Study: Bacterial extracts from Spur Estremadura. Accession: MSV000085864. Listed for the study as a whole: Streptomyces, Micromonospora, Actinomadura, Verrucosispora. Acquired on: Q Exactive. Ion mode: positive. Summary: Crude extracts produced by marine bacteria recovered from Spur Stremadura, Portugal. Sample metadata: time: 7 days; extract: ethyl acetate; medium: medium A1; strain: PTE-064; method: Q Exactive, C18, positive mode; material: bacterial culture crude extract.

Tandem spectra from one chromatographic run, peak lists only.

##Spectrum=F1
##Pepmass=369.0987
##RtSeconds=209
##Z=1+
• 90.9772 — 8,
• 153.0662 — 2,
• 154.0738 — 3,
• 169.9896 — 2,
• 210.0085 — 12,
• 226.0036 — 11,
• 228.0196 — 5,
• 253.9983 — 100,
• 272.0083 — 12,
• 282.0668 — 3,
• 296.0448 — 3,
• 328.0714 — 8,
• 346.0836 — 7

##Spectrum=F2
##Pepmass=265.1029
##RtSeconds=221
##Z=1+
• 118.0323 — 25,
• 146.0634 — 100,
• 206.0840 — 4,
• 247.0858 — 4

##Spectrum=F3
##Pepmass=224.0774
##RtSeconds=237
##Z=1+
• 77.0061 — 3,
• 78.9677 — 6,
• 83.0497 — 3,
• 106.9987 — 26,
• 113.9639 — 35,
• 131.9743 — 10,
• 141.9586 — 30,
• 155.9747 — 6,
• 158.0634 — 100,
• 159.9691 — 29,
• 176.0738 — 3,
• 177.9561 — 3,
• 200.9723 — 5,
• 206.0668 — 11

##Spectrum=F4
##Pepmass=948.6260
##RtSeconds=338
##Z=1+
• 81.8736 — 4,
• 90.1201 — 6,
• 97.0650 — 4,
• 305.8758 — 8,
• 305.9134 — 19,
• 305.9462 — 12,
• 438.2643 — 6,
• 766.9653 — 5,
• 948.6257 — 100

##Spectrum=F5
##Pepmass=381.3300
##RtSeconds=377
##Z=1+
• 90.9772 — 1,
• 129.0480 — 12,
• 131.0273 — 3,
• 145.0429 — 17,
• 228.7762 — 1,
• 271.8611 — 1,
• 305.8934 — 1,
• 305.9369 — 3,
• 305.9725 — 3,
• 347.2867 — 2,
• 363.3192 — 6,
• 365.2987 — 3,
• 381.3295 — 100

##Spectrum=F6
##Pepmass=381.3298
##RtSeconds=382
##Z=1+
• 113.0172 — 2,
• 129.0480 — 12,
• 131.0273 — 3,
• 145.0429 — 17,
• 305.9294 — 1,
• 305.9595 — 2,
• 305.9878 — 2,
• 306.0214 — 1,
• 340.1116 — 2,
• 340.1537 — 1,
• 347.2883 — 2,
• 363.3184 — 8,
• 365.2974 — 4,
• 381.3294 — 100

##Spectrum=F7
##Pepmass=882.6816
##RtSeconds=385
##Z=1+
• 85.1018 — 65,
• 127.1483 — 17,
• 149.0233 — 100,
• 167.0341 — 9,
• 275.1644 — 11,
• 293.1743 — 12,
• 419.3155 — 19

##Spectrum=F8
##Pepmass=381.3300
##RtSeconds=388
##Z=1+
• 95.0163 — 1,
• 113.0168 — 1,
• 129.0480 — 12,
• 131.0274 — 2,
• 145.0428 — 15,
• 147.0221 — 1,
• 305.9528 — 1,
• 305.9809 — 1,
• 345.2719 — 1,
• 347.2871 — 2,
• 363.3190 — 7,
• 365.2971 — 4,
• 381.3295 — 100

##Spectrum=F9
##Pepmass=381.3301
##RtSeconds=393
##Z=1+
• 77.0061 — 1,
• 91.9197 — 1,
• 113.0171 — 1,
• 129.0481 — 11,
• 131.0273 — 2,
• 145.0428 — 15,
• 147.0217 — 1,
• 199.9628 — 1,
• 345.2786 — 1,
• 347.2882 — 3,
• 363.3190 — 7,
• 365.2990 — 3,
• 381.3295 — 100

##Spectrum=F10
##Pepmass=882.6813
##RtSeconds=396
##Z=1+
• 85.1018 — 50,
• 127.1483 — 15,
• 149.0234 — 100,
• 167.0339 — 7,
• 275.1642 — 11,
• 293.1746 — 13,
• 419.3157 — 19

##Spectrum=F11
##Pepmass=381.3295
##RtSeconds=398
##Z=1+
• 91.1111 — 1,
• 113.0172 — 1,
• 129.0480 — 12,
• 131.0270 — 2,
• 145.0430 — 16,
• 305.8810 — 1,
• 305.9141 — 2,
• 305.9431 — 3,
• 305.9719 — 2,
• 340.3563 — 2,
• 347.2872 — 3,
• 363.3181 — 6,
• 365.2977 — 3,
• 381.3296 — 100

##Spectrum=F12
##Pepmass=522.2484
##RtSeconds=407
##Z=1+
• 102.0552 — 3,
• 136.0396 — 10,
• 137.0344 — 4,
• 137.0433 — 3,
• 164.0344 — 6,
• 165.0279 — 12,
• 183.0402 — 50,
• 220.0713 — 6,
• 237.0874 — 21,
• 238.0907 — 16,
• 265.0822 — 8,
• 266.0772 — 100,
• 305.9319 — 3,
• 305.9593 — 3

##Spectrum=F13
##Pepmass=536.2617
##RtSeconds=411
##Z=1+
• 102.0551 — 2,
• 136.0393 — 9,
• 137.0344 — 5,
• 164.0342 — 5,
• 165.0289 — 16,
• 183.0401 — 60,
• 220.0724 — 3,
• 237.0874 — 17,
• 238.0899 — 11,
• 265.0823 — 7,
• 266.0771 — 100,
• 305.8804 — 2,
• 305.9093 — 3,
• 305.9383 — 3

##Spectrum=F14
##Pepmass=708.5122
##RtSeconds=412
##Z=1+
• 305.8976 — 4,
• 305.9278 — 4,
• 327.0768 — 11,
• 383.1394 — 21,
• 439.2031 — 53,
• 495.2660 — 100,
• 551.3290 — 55,
• 607.3907 — 61,
• 663.4537 — 49

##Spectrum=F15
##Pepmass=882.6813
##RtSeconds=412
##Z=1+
• 85.1018 — 40,
• 127.1482 — 12,
• 149.0234 — 100,
• 167.0343 — 4,
• 256.7629 — 2,
• 275.1649 — 8,
• 293.1749 — 8,
• 419.3166 — 12,
• 450.1174 — 3,
• 534.8800 — 2

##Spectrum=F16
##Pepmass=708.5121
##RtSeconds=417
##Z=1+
• 327.0771 — 10,
• 383.1403 — 28,
• 439.2034 — 52,
• 495.2661 — 100,
• 551.3286 — 55,
• 607.3909 — 56,
• 663.4534 — 49

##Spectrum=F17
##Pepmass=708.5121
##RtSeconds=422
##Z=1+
• 327.0772 — 9,
• 383.1406 — 26,
• 439.2033 — 52,
• 495.2659 — 100,
• 551.3286 — 53,
• 607.3911 — 56,
• 663.4537 — 55

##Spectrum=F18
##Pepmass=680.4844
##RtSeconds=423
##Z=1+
• 327.0776 — 12,
• 383.1411 — 28,
• 439.2032 — 55,
• 495.2657 — 100,
• 551.3287 — 53,
• 607.3911 — 56,
• 663.4531 — 34

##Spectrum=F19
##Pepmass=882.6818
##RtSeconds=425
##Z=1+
• 85.1020 — 45,
• 127.1482 — 15,
• 149.0234 — 100,
• 167.0337 — 13,
• 262.1789 — 7,
• 275.1642 — 11,
• 293.1768 — 7,
• 305.8436 — 7,
• 305.8746 — 13,
• 305.9039 — 14,
• 341.0593 — 7,
• 419.3138 — 11,
• 489.2299 — 6,
• 756.9547 — 6

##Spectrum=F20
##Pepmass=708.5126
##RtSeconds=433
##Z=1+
• 327.0766 — 9,
• 329.9319 — 2,
• 383.1405 — 27,
• 399.4731 — 2,
• 439.2034 — 52,
• 495.2657 — 100,
• 551.3292 — 49,
• 607.3907 — 59,
• 644.1512 — 2,
• 663.4531 — 49

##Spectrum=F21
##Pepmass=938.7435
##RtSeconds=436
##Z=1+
• 85.1017 — 13,
• 99.1174 — 2,
• 141.1640 — 4,
• 149.0234 — 100,
• 167.0339 — 30,
• 307.1890 — 4,
• 447.3487 — 5

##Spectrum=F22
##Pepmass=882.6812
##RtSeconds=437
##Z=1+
• 85.1018 — 15,
• 127.1118 — 3,
• 127.1485 — 3,
• 141.1633 — 3,
• 149.0234 — 100,
• 167.0338 — 17,
• 305.8629 — 3,
• 305.8913 — 3,
• 307.1900 — 2

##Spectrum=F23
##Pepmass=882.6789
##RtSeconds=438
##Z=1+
• 85.1017 — 17,
• 127.1480 — 3,
• 149.0234 — 100,
• 167.0338 — 19,
• 293.1743 — 2,
• 307.1901 — 4,
• 419.3172 — 2

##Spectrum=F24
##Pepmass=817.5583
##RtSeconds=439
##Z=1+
• 171.0053 — 3,
• 189.0159 — 6,
• 329.1724 — 13,
• 371.2192 — 57,
• 469.3288 — 100

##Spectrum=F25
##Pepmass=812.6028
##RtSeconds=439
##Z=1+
• 85.1018 — 11,
• 149.0234 — 100,
• 167.0339 — 18,
• 205.0859 — 4,
• 307.1912 — 3

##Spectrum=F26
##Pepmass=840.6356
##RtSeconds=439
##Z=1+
• 85.1018 — 11,
• 141.1644 — 3,
• 149.0234 — 100,
• 167.0340 — 23,
• 205.0860 — 3,
• 307.1897 — 6,
• 349.2380 — 3,
• 447.3481 — 2

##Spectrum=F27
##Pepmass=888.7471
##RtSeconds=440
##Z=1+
• 81.0705 — 5,
• 85.1018 — 32,
• 109.0651 — 3,
• 127.1486 — 5,
• 141.1640 — 4,
• 149.0234 — 100,
• 155.0703 — 24,
• 167.0340 — 23,
• 281.2113 — 8,
• 307.1909 — 4,
• 441.2989 — 7,
• 442.3011 — 7,
• 469.3290 — 10,
• 470.3326 — 9

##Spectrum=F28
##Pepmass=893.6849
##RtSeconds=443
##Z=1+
• 114.1305 — 2,
• 171.0048 — 3,
• 189.0157 — 4,
• 265.2270 — 2,
• 305.8252 — 3,
• 305.8547 — 5,
• 305.8837 — 5,
• 329.1717 — 10,
• 447.3445 — 100,
• 469.3291 — 91,
• 529.7711 — 2,
• 672.2687 — 3,
• 691.9691 — 3,
• 879.9533 — 3

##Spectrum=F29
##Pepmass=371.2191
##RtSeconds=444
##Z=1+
• 161.1293 — 4,
• 294.0517 — 5,
• 305.8220 — 5,
• 305.8515 — 11,
• 305.8811 — 9,
• 336.8412 — 4,
• 371.2191 — 100

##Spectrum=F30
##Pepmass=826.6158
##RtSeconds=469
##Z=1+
• 85.1017 — 12,
• 113.1327 — 4,
• 127.1484 — 2,
• 149.0233 — 100,
• 167.0340 — 21,
• 279.1587 — 5,
• 305.8581 — 3,
• 305.8879 — 3,
• 391.2839 — 3

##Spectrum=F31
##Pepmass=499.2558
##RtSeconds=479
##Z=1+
• 80.9484 — 100,
• 82.9455 — 10,
• 90.9771 — 20,
• 114.1089 — 5,
• 114.1166 — 5,
• 158.9640 — 29,
• 226.9518 — 19,
• 250.2057 — 5,
• 273.0154 — 6,
• 326.0554 — 5,
• 409.9166 — 5,
• 439.2816 — 8,
• 441.2979 — 89,
• 470.5504 — 5

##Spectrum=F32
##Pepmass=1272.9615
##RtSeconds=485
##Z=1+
• 85.1017 — 86,
• 127.1483 — 21,
• 149.0233 — 100,
• 167.0338 — 16,
• 275.1640 — 10,
• 293.1746 — 22,
• 419.3153 — 33

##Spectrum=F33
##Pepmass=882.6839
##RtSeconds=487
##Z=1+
• 77.9605 — 2,
• 85.1018 — 82,
• 127.1482 — 21,
• 149.0234 — 100,
• 167.0340 — 20,
• 275.1637 — 7,
• 293.1744 — 21,
• 355.1828 — 3,
• 419.3154 — 27,
• 493.9015 — 3

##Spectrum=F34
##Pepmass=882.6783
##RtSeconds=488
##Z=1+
• 85.1018 — 69,
• 127.1483 — 26,
• 131.1255 — 2,
• 149.0234 — 100,
• 167.0340 — 16,
• 241.2769 — 2,
• 275.1653 — 5,
• 276.1863 — 2,
• 293.1743 — 19,
• 305.8391 — 3,
• 305.8678 — 5,
• 419.3150 — 21,
• 502.4709 — 3,
• 565.9964 — 3

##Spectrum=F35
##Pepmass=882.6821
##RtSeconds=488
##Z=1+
• 85.1017 — 84,
• 119.9223 — 2,
• 127.1484 — 28,
• 149.0233 — 100,
• 167.0339 — 24,
• 275.1634 — 6,
• 293.1744 — 31,
• 305.8365 — 3,
• 305.8638 — 4,
• 305.8913 — 4,
• 419.3152 — 23,
• 612.7114 — 3

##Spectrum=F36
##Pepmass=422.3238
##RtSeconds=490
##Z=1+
• 85.1017 — 90,
• 86.1050 — 56,
• 87.1083 — 10,
• 127.1481 — 5,
• 128.1519 — 4,
• 149.0233 — 87,
• 150.0267 — 100,
• 151.0282 — 93,
• 152.0311 — 31,
• 167.0340 — 4,
• 168.0371 — 7,
• 169.0386 — 8,
• 170.0416 — 3

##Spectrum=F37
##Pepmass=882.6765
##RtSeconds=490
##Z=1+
• 85.1017 — 69,
• 127.1481 — 20,
• 149.0233 — 100,
• 167.0340 — 15,
• 275.1640 — 9,
• 293.1748 — 20,
• 305.8530 — 3,
• 305.8792 — 3,
• 419.3148 — 17

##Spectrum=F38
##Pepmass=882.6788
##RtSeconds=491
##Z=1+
• 85.1017 — 77,
• 127.1481 — 21,
• 149.0234 — 100,
• 167.0338 — 16,
• 275.1645 — 9,
• 293.1750 — 21,
• 305.8729 — 3,
• 419.3159 — 18

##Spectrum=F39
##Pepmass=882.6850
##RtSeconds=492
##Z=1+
• 85.1017 — 68,
• 127.1484 — 21,
• 149.0234 — 100,
• 167.0340 — 16,
• 275.1641 — 9,
• 293.1745 — 17,
• 305.8812 — 2,
• 419.3156 — 23

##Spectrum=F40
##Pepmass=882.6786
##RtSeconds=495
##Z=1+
• 85.1017 — 68,
• 127.1483 — 20,
• 149.0234 — 100,
• 167.0339 — 12,
• 275.1638 — 10,
• 293.1747 — 16,
• 419.3154 — 17

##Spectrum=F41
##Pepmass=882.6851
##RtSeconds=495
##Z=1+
• 85.1017 — 62,
• 127.1482 — 21,
• 149.0233 — 100,
• 167.0339 — 10,
• 275.1639 — 10,
• 293.1744 — 15,
• 419.3154 — 18

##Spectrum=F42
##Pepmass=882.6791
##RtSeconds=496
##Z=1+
• 85.1017 — 58,
• 127.1482 — 18,
• 149.0233 — 100,
• 167.0338 — 9,
• 275.1639 — 10,
• 293.1745 — 13,
• 419.3155 — 17

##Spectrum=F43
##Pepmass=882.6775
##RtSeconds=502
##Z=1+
• 85.1017 — 40,
• 127.1482 — 12,
• 149.0233 — 100,
• 167.0338 — 5,
• 275.1640 — 11,
• 293.1745 — 9,
• 419.3152 — 13

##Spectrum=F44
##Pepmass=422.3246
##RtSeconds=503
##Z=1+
• 85.1017 — 47,
• 86.1050 — 29,
• 87.1083 — 6,
• 127.1482 — 2,
• 128.1516 — 3,
• 149.0233 — 85,
• 150.0267 — 100,
• 151.0283 — 91,
• 152.0311 — 28,
• 168.0370 — 2,
• 169.0388 — 3

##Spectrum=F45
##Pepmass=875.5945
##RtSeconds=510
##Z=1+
• 305.8681 — 9,
• 305.8954 — 11,
• 441.2963 — 23,
• 442.3011 — 43,
• 443.3040 — 23,
• 455.3137 — 32,
• 456.3156 — 56,
• 457.2681 — 100,
• 457.3148 — 12,
• 537.6241 — 5,
• 551.8947 — 4,
• 778.1260 — 5

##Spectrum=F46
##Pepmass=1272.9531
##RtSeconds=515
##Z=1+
• 85.1017 — 13,
• 127.1483 — 3,
• 149.0234 — 100,
• 150.0267 — 11,
• 275.1640 — 6,
• 293.1742 — 2,
• 419.3154 — 5,
• 420.3180 — 3

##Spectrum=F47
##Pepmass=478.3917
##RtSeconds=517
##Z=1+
• 85.1018 — 41,
• 99.1171 — 4,
• 149.0234 — 100,
• 150.0272 — 2,
• 167.0341 — 13,
• 293.1743 — 4

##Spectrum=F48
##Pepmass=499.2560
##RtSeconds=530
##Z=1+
• 80.9484 — 100,
• 90.9771 — 20,
• 91.0938 — 4,
• 158.9639 — 17,
• 226.9508 — 21,
• 305.8283 — 10,
• 305.8566 — 10,
• 305.8853 — 7,
• 441.2973 — 66,
• 458.3264 — 7

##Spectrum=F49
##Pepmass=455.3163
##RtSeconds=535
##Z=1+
• 83.0858 — 5,
• 97.9303 — 5,
• 149.0236 — 25,
• 305.8247 — 10,
• 305.8534 — 12,
• 305.8830 — 7,
• 425.6944 — 4,
• 455.3152 — 100

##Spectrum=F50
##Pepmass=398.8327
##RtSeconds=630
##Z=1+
• 90.9772 — 100,
• 102.1098 — 3,
• 305.7924 — 10,
• 305.8289 — 11
